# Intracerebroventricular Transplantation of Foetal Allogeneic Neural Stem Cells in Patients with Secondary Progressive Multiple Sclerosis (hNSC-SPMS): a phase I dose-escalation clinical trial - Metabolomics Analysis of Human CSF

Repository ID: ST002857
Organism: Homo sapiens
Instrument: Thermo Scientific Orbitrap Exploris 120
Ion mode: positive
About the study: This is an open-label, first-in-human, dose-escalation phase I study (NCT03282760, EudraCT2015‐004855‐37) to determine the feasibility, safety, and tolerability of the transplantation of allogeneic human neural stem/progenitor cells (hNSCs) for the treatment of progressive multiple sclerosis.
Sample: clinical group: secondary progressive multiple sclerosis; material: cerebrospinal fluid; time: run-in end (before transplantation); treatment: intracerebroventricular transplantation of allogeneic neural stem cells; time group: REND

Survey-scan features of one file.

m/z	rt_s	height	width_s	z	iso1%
200.991	251	5.0e4	14	-	-
143.997	252	5.7e4	9	-	-
135.970	252	5.0e4	4	-	-
118.086	252	7.9e5	2	1	8
156.991	252	3.9e5	2	-	-
162.998	253	8.6e4	14	-	-
169.998	253	7.3e4	12	-	-
217.998	253	5.9e4	9	-	-
90.507	253	7.5e5	2	-	-
119.029	253	1.6e5	1	-	-
297.037	253	7.0e4	2	-	-
139.041	253	4.7e4	9	-	-
68.993	253	7.3e5	2	-	-
234.957	253	7.5e4	16	-	-
109.516	253	6.4e4	4	-	-
201.984	254	5.0e4	1	-	-
334.047	254	4.8e4	3	-	-
90.507	254	6.3e5	3	-	-
119.029	254	1.5e5	4	-	-
174.977	254	4.8e4	18	-	-
156.991	255	2.9e5	2	-	-
300.555	255	4.8e4	4	-	-
68.993	255	6.8e5	3	-	-
115.964	255	4.2e5	1	-	-
101.012	255	8.4e4	6	-	-
235.960	255	5.8e4	2	-	-
92.504	255	5.0e4	6	-	-
561.129	255	4.9e4	7	-	-
118.086	255	8.4e5	2	-	-
103.009	255	5.4e4	5	-	-
98.014	255	1.7e5	2	-	-
112.520	256	1.6e5	4	-	-
234.634	256	5.1e4	3	-	-
100.040	257	7.1e4	10	-	-
115.964	257	3.8e5	6	-	-
100.029	257	5.3e4	2	-	-
156.991	257	3.0e5	3	-	-
181.996	258	9.7e4	6	-	-
156.976	258	4.9e4	4	-	-
584.205	258	4.9e4	7	-	-
224.128	258	4.8e4	2	-	-
746.155	258	4.8e4	31	-	-
118.086	259	8.4e5	11	-	-
68.993	259	7.2e5	10	-	-
183.102	259	5.2e4	5	-	-
112.520	259	1.2e5	2	-	-
127.979	259	5.9e4	12	-	-
72.937	259	5.3e4	12	-	-
90.507	260	6.5e5	4	-	-
120.089	260	4.9e4	9	-	-
156.991	260	2.5e5	7	-	-
119.029	260	1.3e5	4	-	-
191.001	260	6.2e4	17	-	-
160.971	260	5.0e4	6	-	-
99.515	260	1.2e5	9	-	-
113.029	260	5.9e4	2	-	-
90.507	260	5.2e5	1	-	-
98.015	260	1.9e5	3	-	-
116.962	261	6.4e4	21	-	-
90.507	261	5.8e5	2	-	-
112.520	261	1.2e5	2	-	-
584.205	262	5.5e4	21	-	-
503.108	262	5.6e4	7	-	-
115.017	262	4.9e4	2	-	-
83.039	263	5.0e4	2	-	-
94.546	263	4.9e4	4	-	-
98.014	263	1.4e5	1	-	-
90.055	263	6.2e4	2	-	-
73.047	263	4.8e4	5	-	-
657.227	263	4.7e4	3	-	-
119.517	264	7.3e4	12	-	-
115.964	264	3.2e5	4	-	-
185.963	264	5.0e4	8	-	-
704.212	264	4.8e4	16	-	-
113.030	265	7.6e4	8	-	-
113.071	265	5.1e4	4	-	-
119.029	266	1.3e5	9	-	-
112.520	266	1.0e5	2	-	-
101.012	266	7.8e4	2	-	-
115.964	267	3.0e5	1	-	-
156.991	267	2.0e5	16	-	-
87.505	267	5.1e4	5	-	-
127.075	267	5.0e4	6	-	-
115.964	267	2.8e5	1	-	-
116.962	267	5.1e4	7	-	-
114.091	268	5.0e4	16	-	-
141.091	268	4.8e4	9	-	-
112.520	268	9.1e4	2	-	-
482.154	269	5.1e4	14	-	-
146.980	269	4.8e5	5	-	-
115.964	269	2.8e5	3	-	-
98.016	269	7.3e4	5	-	-
120.526	269	5.2e4	10	-	-
73.065	269	5.0e4	2	-	-
111.039	269	6.0e4	4	-	-
99.514	270	1.0e5	9	-	-
127.039	270	3.9e5	28	1	8
91.009	270	5.3e4	5	-	-
181.996	271	6.5e4	11	-	-
111.530	271	6.0e4	5	-	-
87.506	271	5.3e4	4	-	-
118.086	271	8.1e5	11	-	-
90.507	272	5.0e5	2	-	-
119.029	272	1.1e5	2	-	-
283.227	272	4.8e4	2	-	-
115.964	272	2.7e5	6	-	-
112.520	272	1.2e5	9	-	-
98.016	272	9.3e4	2	-	-
90.507	273	5.7e5	1	-	-
119.029	274	1.2e5	2	-	-
68.993	274	5.8e5	13	-	-
98.016	274	8.3e4	1	-	-
90.507	274	4.8e5	1	-	-
596.156	274	5.2e4	16	-	-
119.029	276	1.2e5	3	-	-
612.168	276	5.1e4	4	-	-
90.507	277	4.9e5	5	-	-
303.884	278	5.5e4	9	-	-
329.269	278	4.9e4	22	-	-
179.493	278	4.8e4	10	-	-
119.029	279	8.9e4	3	-	-
123.055	280	5.4e4	38	-	-
121.065	280	4.0e5	24	-	-
149.956	280	5.1e4	12	-	-
112.520	281	6.7e4	4	-	-
73.047	281	4.8e4	9	-	-
119.029	282	1.1e5	4	-	-
597.135	282	4.9e4	11	-	-
98.016	283	6.9e4	3	-	-
101.060	283	6.2e4	6	-	-
112.520	284	5.9e4	3	-	-
98.016	284	9.1e4	5	-	-
87.506	284	6.0e4	5	-	-
109.524	284	4.8e4	4	-	-
297.037	285	5.2e4	5	-	-
148.953	285	4.9e4	4	-	-
90.507	285	4.6e5	4	-	-
68.993	285	5.2e5	9	-	-
119.029	286	9.3e4	3	-	-
267.232	287	4.8e4	10	-	-
101.020	287	5.1e4	24	-	-
315.093	287	4.8e4	8	-	-
90.507	288	4.8e5	6	-	-
112.520	288	5.1e4	3	-	-
87.506	288	6.3e4	4	-	-
167.107	289	5.2e4	9	-	-
102.509	289	4.8e4	2	-	-
98.016	289	1.0e5	3	-	-
119.029	290	7.8e4	2	-	-
112.520	290	5.1e4	3	-	-
98.016	291	8.1e4	1	-	-
119.029	292	9.1e4	3	-	-
149.956	292	4.9e4	7	-	-
87.506	293	5.7e4	1	-	-
101.012	293	6.8e4	4	-	-
119.029	294	8.3e4	2	-	-
98.016	295	7.6e4	5	-	-
112.519	295	5.6e4	6	-	-
90.507	297	4.8e5	5	-	-
119.029	297	7.9e4	3	-	-
73.065	297	4.9e4	16	-	-
87.506	297	4.8e4	2	-	-
143.959	298	9.2e4	45	-	-
